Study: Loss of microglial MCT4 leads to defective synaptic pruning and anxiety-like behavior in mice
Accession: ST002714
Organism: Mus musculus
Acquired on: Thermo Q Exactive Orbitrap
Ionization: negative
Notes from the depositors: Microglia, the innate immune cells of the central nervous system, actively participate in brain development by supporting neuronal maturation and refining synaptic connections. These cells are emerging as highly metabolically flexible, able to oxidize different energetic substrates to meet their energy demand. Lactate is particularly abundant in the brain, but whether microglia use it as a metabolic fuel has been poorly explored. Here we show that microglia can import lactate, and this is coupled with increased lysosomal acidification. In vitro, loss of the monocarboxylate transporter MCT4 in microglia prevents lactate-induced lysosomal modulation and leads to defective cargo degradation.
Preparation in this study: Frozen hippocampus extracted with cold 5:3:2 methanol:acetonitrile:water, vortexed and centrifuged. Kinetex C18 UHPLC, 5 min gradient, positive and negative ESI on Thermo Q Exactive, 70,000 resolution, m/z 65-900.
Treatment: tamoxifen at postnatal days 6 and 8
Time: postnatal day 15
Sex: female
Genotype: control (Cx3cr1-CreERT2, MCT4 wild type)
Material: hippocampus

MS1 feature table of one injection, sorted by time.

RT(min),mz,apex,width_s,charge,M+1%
1.61,354.895,4.3e3,5,-,-
1.61,171.923,4.3e3,11,-,-
1.62,151.951,2.9e4,26,-,-
1.62,153.912,2.2e4,19,-,-
1.62,228.964,1.8e4,53,-,-
1.62,90.922,1.2e4,15,-,-
1.62,189.979,1.1e4,50,-,-
1.62,242.911,1.1e4,17,-,-
1.62,198.900,9.4e3,13,-,-
1.62,248.924,6.8e3,26,-,-
1.62,274.883,4.9e3,28,-,-
1.62,299.883,4.4e3,5,-,-
1.62,162.971,3.6e3,4,-,-
1.63,257.924,8.4e4,25,-,-
1.63,215.913,2.4e4,22,-,-
1.63,337.936,1.4e4,15,-,-
1.63,341.893,1.4e4,9,-,-
1.63,290.934,1.2e4,13,-,-
1.63,322.923,1.1e4,12,-,-
1.63,258.922,1.0e4,32,-,-
1.63,318.965,9.9e3,23,-,-
1.63,369.924,7.8e3,12,-,-
1.63,213.934,7.6e3,17,-,-
1.63,148.938,6.9e3,15,-,-
1.63,276.918,6.6e3,12,-,-
1.63,339.927,6.3e3,8,-,-
1.63,147.963,5.4e3,16,-,-
1.63,67.029,4.4e3,13,-,-
1.64,121.941,1.9e4,13,-,-
1.64,323.920,1.5e4,17,-,-
1.64,214.948,1.2e4,18,-,-
1.64,121.914,6.8e3,10,-,-
1.64,340.879,4.2e3,4,-,-
1.64,102.055,3.8e3,7,-,-
1.65,91.930,3.2e4,24,-,-
1.65,107.925,2.3e4,17,-,-
1.65,108.922,1.6e4,15,-,-
1.65,237.971,7.9e3,8,-,-
1.65,136.954,4.9e3,8,-,-
1.65,218.982,4.5e3,26,-,-
1.65,191.946,4.4e3,8,-,-
1.66,165.931,1.6e4,18,-,-
1.66,332.945,1.3e4,11,-,-
1.66,309.905,1.3e4,14,-,-
1.66,208.949,8.6e3,17,-,-
1.66,308.907,8.2e3,16,-,-
1.66,357.904,6.4e3,7,-,-
1.66,295.889,6.2e3,6,-,-
1.66,246.937,6.1e3,12,-,-
1.66,133.941,6.1e3,19,-,-
1.66,354.911,5.8e3,7,-,-
1.66,244.907,5.1e3,15,-,-
1.66,131.045,4.3e3,3,-,-
1.66,368.927,4.1e3,4,-,-
1.67,346.960,1.7e4,14,-,-
1.67,135.030,1.2e4,3,-,-
1.67,370.922,9.0e3,8,-,-
1.68,355.909,1.6e4,9,-,-
1.68,356.906,1.4e4,10,-,-
1.68,374.992,1.1e4,14,-,-
1.68,336.938,8.1e3,17,-,-
1.68,202.977,7.1e3,19,-,-
1.68,380.944,5.0e3,10,-,-
1.68,344.999,5.0e3,19,-,-
1.68,202.979,4.4e3,7,-,-
1.68,307.943,3.7e3,6,-,-
1.68,314.860,3.7e3,3,-,-
1.68,400.900,3.6e3,4,-,-
1.68,156.990,8.5e4,9,-,-
1.68,106.927,4.0e4,15,-,-
1.68,92.927,2.4e4,14,-,-
1.68,365.931,1.9e4,9,-,-
1.68,100.963,1.7e4,4,-,-
1.68,351.915,1.5e4,11,-,-
1.68,378.949,1.4e4,12,-,-
1.68,342.891,1.3e4,11,-,-
1.68,327.878,1.1e4,9,-,-
1.68,131.070,9.9e3,23,-,-
1.68,217.013,9.8e3,19,-,-
1.68,393.962,9.4e3,13,-,-
1.68,216.994,7.6e3,10,-,-
1.68,175.952,6.9e3,17,-,-
1.68,136.931,6.7e3,42,-,-
1.68,234.987,6.7e3,6,-,-
1.68,114.979,6.4e3,3,-,-
1.68,211.928,6.4e3,12,-,-
1.68,340.896,6.3e3,8,-,-
1.68,245.103,5.9e3,2,-,-
1.68,124.039,4.5e3,5,-,-
1.69,142.974,6.4e4,7,-,-
1.69,243.909,6.1e4,17,-,-
1.69,90.932,5.6e4,16,-,-
1.69,164.020,5.6e4,2,-,-
1.69,157.086,5.2e4,8,-,-
1.69,128.958,5.2e4,8,-,-
1.69,158.977,3.3e4,25,-,-
1.69,219.077,3.1e4,2,-,-
1.69,196.024,3.0e4,2,-,-
1.69,237.973,1.3e4,11,-,-
1.69,199.097,1.0e4,7,-,-
1.69,274.932,1.0e4,8,-,-
1.69,336.902,9.7e3,6,-,-
1.69,328.875,9.5e3,11,-,-
1.69,145.086,8.9e3,8,-,-
1.69,392.965,8.6e3,13,-,-
1.69,120.922,7.8e3,13,-,-
1.69,325.912,7.5e3,12,-,-
1.69,318.929,7.0e3,12,-,-
1.69,352.913,7.0e3,6,-,-
1.69,190.967,6.7e3,6,-,-
1.69,217.011,6.5e3,14,-,-
1.69,153.922,6.2e3,7,-,-
1.69,304.958,5.5e3,5,-,-
1.69,329.873,5.5e3,4,-,-
1.69,188.980,5.3e3,7,-,-
1.69,313.862,5.2e3,4,-,-
1.69,300.964,5.1e3,3,-,-
1.69,130.094,4.9e3,7,-,-
1.69,135.055,4.3e3,5,-,-
1.70,123.055,3.2e4,25,-,-
1.70,91.920,1.5e4,14,-,-
1.70,159.938,1.2e4,7,-,-
1.70,130.991,1.2e4,2,-,-
1.70,215.010,1.1e4,4,-,-
1.70,337.900,7.5e3,10,-,-
1.70,366.928,6.2e3,7,-,-
1.70,147.920,5.7e3,7,-,-
1.70,210.937,5.5e3,7,-,-
1.70,283.155,5.2e3,2,-,-
1.70,326.880,5.1e3,4,-,-
1.71,159.101,4.2e4,2,-,-
1.71,133.051,1.8e4,3,-,-
1.71,190.975,9.3e3,14,-,-
1.71,155.107,8.9e3,8,-,-
1.71,238.912,8.4e3,7,-,-
1.72,229.144,3.9e4,2,-,-
1.72,160.934,3.7e4,6,1,17
1.72,149.993,2.0e4,2,-,-
1.72,187.097,1.1e4,7,-,-
1.72,211.097,7.1e3,3,-,-
1.72,243.123,6.6e3,4,-,-
1.72,232.869,5.9e3,16,-,-
1.72,159.978,5.1e3,4,-,-
1.73,140.985,7.9e4,55,-,-
1.73,115.919,5.7e4,10,-,-
1.73,129.054,5.7e4,27,-,-
1.73,193.926,5.2e4,8,-,-
1.73,256.959,2.4e4,15,-,-
1.73,158.938,2.0e4,9,-,-
1.73,183.102,1.9e4,3,-,-
1.73,127.111,1.7e4,2,-,-
1.73,116.932,1.5e4,3,-,-
1.73,242.943,1.2e4,8,-,-
1.73,257.139,1.2e4,3,-,-
1.73,128.052,9.7e3,8,-,-
1.73,199.918,9.7e3,15,-,-
1.73,216.991,8.1e3,28,-,-
1.73,96.976,8.0e3,2,-,-
1.73,210.931,6.7e3,10,-,-
1.73,164.949,5.8e3,10,-,-
1.73,276.927,5.3e3,6,-,-
1.74,236.096,7.6e4,1,-,-
1.74,82.039,6.9e4,20,-,-
1.74,167.019,6.2e4,3,-,-
1.74,173.117,5.4e4,3,-,-
1.74,158.911,4.1e4,6,-,-
1.74,160.910,4.0e4,5,-,-
1.74,143.070,3.4e4,59,-,-
1.74,171.138,3.2e4,42,-,-
1.74,244.997,2.3e4,2,-,-
1.74,159.083,1.9e4,4,-,-
1.74,225.113,1.1e4,3,-,-
1.74,100.990,1.1e4,4,-,-
1.74,115.002,8.8e3,6,-,-
1.74,122.023,7.9e3,11,-,-
1.74,102.987,7.1e3,2,-,-
1.74,184.097,6.4e3,4,-,-
1.74,241.573,8.8e4,2,-,-
1.74,185.117,6.6e4,6,-,-
1.74,213.025,5.2e4,3,-,-
1.74,227.128,1.8e4,4,-,-
1.74,189.066,1.4e4,2,-,-
1.74,120.019,1.3e4,3,-,-
1.74,117.054,1.2e4,27,-,-
1.74,228.040,1.1e4,2,-,-
1.74,158.126,1.0e4,19,-,-
1.74,305.032,8.3e3,5,-,-
1.74,247.137,7.5e3,2,-,-
1.74,117.946,6.0e3,8,-,-
1.75,249.077,8.4e4,2,-,-
1.75,497.167,8.2e4,2,-,-
1.75,241.144,5.5e4,3,1,18
1.75,315.181,3.4e4,2,-,-
1.75,235.100,2.0e4,5,-,-
1.75,127.039,1.9e4,21,-,-
1.75,185.081,1.4e4,10,-,-
1.75,127.075,1.3e4,12,-,-
1.75,253.111,8.6e3,3,-,-
1.75,211.046,7.4e3,2,-,-
1.76,255.088,7.5e4,2,-,-
1.76,157.068,5.7e4,4,-,-
1.76,269.139,4.3e4,2,-,-
1.76,116.933,3.1e4,2,-,-
1.76,188.034,2.2e4,1,-,-
1.76,136.890,1.0e4,5,-,-
1.76,259.119,8.5e3,6,-,-
1.76,109.028,6.4e3,3,-,-
1.77,76.968,3.7e4,2,-,-
1.77,199.133,3.1e4,3,-,-
1.77,261.059,1.3e4,4,-,-
1.77,125.898,1.2e4,4,-,-
1.77,172.039,7.2e3,2,-,-
1.77,241.057,4.1e4,3,-,-
1.77,112.986,2.5e4,14,-,-
1.77,237.116,1.7e4,4,-,-
1.77,199.169,1.3e4,12,-,-
1.77,155.070,1.3e4,14,-,-
1.77,137.023,1.1e4,9,-,-
1.77,159.065,1.0e4,8,-,-
1.77,243.018,7.3e3,3,-,-
1.78,114.935,6.1e4,6,-,-
1.78,187.133,5.5e4,2,-,-
1.78,114.933,4.4e4,61,-,-
1.78,321.080,3.1e4,4,-,-
1.78,134.893,3.1e4,5,-,-
1.78,93.000,2.7e4,4,-,-
1.78,339.002,2.5e4,4,-,-
1.78,177.094,2.1e4,4,-,-
1.78,99.044,1.2e4,42,-,-
1.78,211.133,1.1e4,7,-,-
1.78,134.951,9.1e3,3,-,-
1.78,201.076,8.2e3,7,-,-
1.78,367.086,7.8e3,5,-,-
1.78,226.986,6.8e3,2,-,-
1.79,239.090,9.2e4,5,-,-
1.79,239.064,8.6e4,6,-,-
1.79,152.967,5.8e4,5,-,-
1.79,307.065,5.4e4,4,-,-
1.79,118.925,5.3e4,8,-,-
1.79,243.160,5.2e4,2,-,-
1.79,223.100,5.2e4,5,-,-
1.79,175.079,4.4e4,4,-,-
1.79,222.065,4.2e4,6,-,-
1.79,163.078,3.2e4,5,-,-
1.79,367.031,2.6e4,4,-,-
1.79,213.149,2.5e4,2,-,-
1.79,353.031,2.4e4,3,-,-
1.79,285.096,2.3e4,5,-,-
1.79,285.070,1.8e4,6,-,-
1.79,209.085,1.7e4,4,-,-
1.79,185.154,1.5e4,27,-,-
1.79,381.047,1.4e4,4,-,-
1.79,303.073,1.2e4,5,-,-
1.79,278.050,1.2e4,5,-,-
1.79,141.054,1.1e4,9,-,-
1.79,219.175,1.1e4,65,-,-
1.79,255.160,1.0e4,3,-,-
1.79,139.075,9.9e3,4,-,-
1.79,74.989,9.3e3,5,-,-
1.79,125.059,8.0e3,9,-,-
1.79,257.102,6.4e3,3,-,-
1.79,139.039,6.1e3,5,-,-
1.79,444.142,8.2e4,4,-,-
1.79,345.049,7.9e4,8,1,12
1.79,363.060,7.9e4,4,1,18
1.79,377.076,5.7e4,4,-,-
1.79,343.139,5.5e4,1,-,-
1.79,357.155,4.9e4,1,-,-
1.79,445.137,4.2e4,4,1,28
1.79,162.099,3.1e4,9,-,-
1.79,242.073,2.7e4,5,-,-
1.79,436.988,2.5e4,2,-,-
1.79,243.071,1.9e4,5,-,-
1.79,209.110,1.7e4,8,-,-
1.79,201.113,1.6e4,2,-,-
1.79,134.956,1.6e4,5,-,-
1.79,425.129,1.5e4,4,-,-
1.79,243.078,1.3e4,5,-,-
1.79,102.955,1.2e4,8,-,-
1.79,265.093,1.1e4,7,-,-
1.79,241.107,1.1e4,3,-,-
1.79,380.050,1.0e4,4,-,-
1.79,71.271,1.0e4,5,-,-
1.79,163.075,6.0e3,2,-,-
1.80,227.201,7.1e3,22,-,-
1.80,244.981,6.1e3,2,-,-
1.81,276.053,3.8e4,5,-,-
1.81,223.045,2.7e4,6,-,-
1.81,408.990,1.1e4,6,-,-
1.81,113.059,1.0e4,42,-,-
1.81,287.087,6.8e4,6,-,-
1.81,267.072,6.7e4,6,-,-
1.81,146.024,4.7e4,5,-,-
1.81,369.035,4.4e4,4,-,-
1.81,307.052,2.9e4,4,-,-
1.81,503.108,2.5e4,4,1,32
1.81,379.018,1.5e4,3,-,-
1.81,227.164,1.4e4,3,-,-
1.81,197.117,1.2e4,3,-,-
1.81,192.958,1.1e4,7,-,-
1.81,74.775,1.1e4,5,-,-
1.81,279.048,1.1e4,5,-,-
1.81,167.070,9.9e3,4,-,-
1.82,397.066,7.8e4,3,1,15
1.82,383.051,7.2e4,3,1,14
1.82,76.968,6.8e4,5,-,-
1.82,130.963,5.4e4,3,-,-
1.82,337.046,4.6e4,3,-,-
1.82,281.088,4.1e4,5,-,-
1.82,323.030,4.1e4,5,-,-
1.82,364.933,3.9e4,3,-,-
1.82,89.924,3.9e4,5,-,-
1.82,321.068,3.0e4,3,-,-
1.82,518.069,2.9e4,3,1,37
1.82,224.953,2.5e4,5,-,-
1.82,119.961,2.5e4,5,-,-
1.82,356.907,2.3e4,3,-,-
1.82,132.959,2.2e4,4,-,-
1.82,289.945,2.1e4,6,-,-
1.82,318.929,2.1e4,3,-,-
1.82,409.988,2.0e4,5,-,-
1.82,499.990,2.0e4,3,-,-
1.82,295.137,1.8e4,2,-,-
1.82,602.346,1.8e4,3,-,-
1.82,501.005,1.7e4,3,-,-
1.82,517.071,1.6e4,2,-,-
1.82,297.013,1.5e4,3,-,-
1.82,513.007,1.4e4,2,-,-
1.82,298.010,1.3e4,3,-,-
1.82,117.946,1.3e4,3,-,-
1.82,588.330,1.2e4,3,-,-
1.82,170.027,1.0e4,4,-,-
1.82,375.042,1.0e4,5,-,-
1.82,519.959,9.9e3,2,-,-
1.82,176.969,9.3e4,5,-,-
1.82,253.093,6.3e4,8,-,-
1.82,220.996,5.7e4,3,-,-
1.82,378.949,5.0e4,3,-,-
1.82,365.931,4.3e4,3,-,-
1.82,223.063,4.3e4,6,-,-
1.82,379.947,4.2e4,4,-,-
1.82,178.965,3.9e4,4,-,-
1.82,393.962,3.8e4,3,-,-
1.82,346.960,3.8e4,3,-,-
1.82,174.055,3.6e4,2,-,-
1.82,350.918,3.4e4,4,-,-
1.82,374.992,3.4e4,3,-,-
1.82,351.915,3.3e4,4,-,-
1.82,392.965,3.1e4,4,-,-
1.82,332.945,3.1e4,3,-,-
1.82,135.044,2.8e4,3,-,-
1.82,92.927,2.4e4,5,-,-
1.82,211.918,2.4e4,4,-,-
1.82,369.925,2.3e4,3,-,-
1.82,151.951,2.3e4,4,-,-
1.82,485.974,2.0e4,3,-,-
1.82,342.891,2.0e4,3,-,-
1.82,331.972,1.9e4,3,-,-
1.82,317.976,1.9e4,4,-,-
1.82,178.942,1.8e4,5,-,-
1.82,327.878,1.8e4,4,-,-
1.82,370.923,1.8e4,3,-,-
1.82,498.992,1.8e4,2,-,-
1.82,380.944,1.8e4,2,-,-
1.82,316.978,1.7e4,4,-,-
1.82,484.976,1.7e4,3,-,-
1.82,328.875,1.7e4,3,-,-
1.82,175.952,1.7e4,5,-,-
1.82,503.946,1.6e4,3,-,-
1.82,485.990,1.6e4,3,-,-
1.82,337.062,1.5e4,4,-,-
1.82,471.958,1.5e4,2,-,-
1.82,486.989,1.4e4,4,-,-
1.82,490.930,1.4e4,3,-,-
1.82,352.913,1.4e4,3,-,-
1.82,424.003,1.3e4,4,-,-
1.82,489.931,1.2e4,2,-,-
1.82,210.930,1.0e4,6,-,-
1.82,338.897,7.7e3,3,-,-
1.83,359.065,8.9e4,8,1,19
1.83,271.940,8.2e4,5,-,-
1.83,223.124,7.8e4,7,-,-
1.83,208.939,5.3e4,5,-,-
1.83,149.936,5.0e4,5,-,-
1.83,209.102,4.9e4,5,-,-
1.83,310.029,4.4e4,4,-,-
1.83,360.977,3.9e4,3,-,-
1.83,192.928,3.4e4,4,-,-
1.83,146.922,3.2e4,4,-,-
1.83,270.975,3.1e4,5,-,-
1.83,283.137,2.8e4,2,-,-
1.83,436.283,2.5e4,5,-,-
1.83,162.953,2.5e4,4,-,-
1.83,302.963,2.4e4,4,-,-
1.83,303.961,2.4e4,4,-,-
1.83,288.947,2.3e4,6,-,-
1.83,102.932,2.3e4,5,-,-
1.83,517.962,1.9e4,2,-,-
1.83,144.922,1.8e4,5,-,-
1.83,500.006,1.8e4,3,-,-
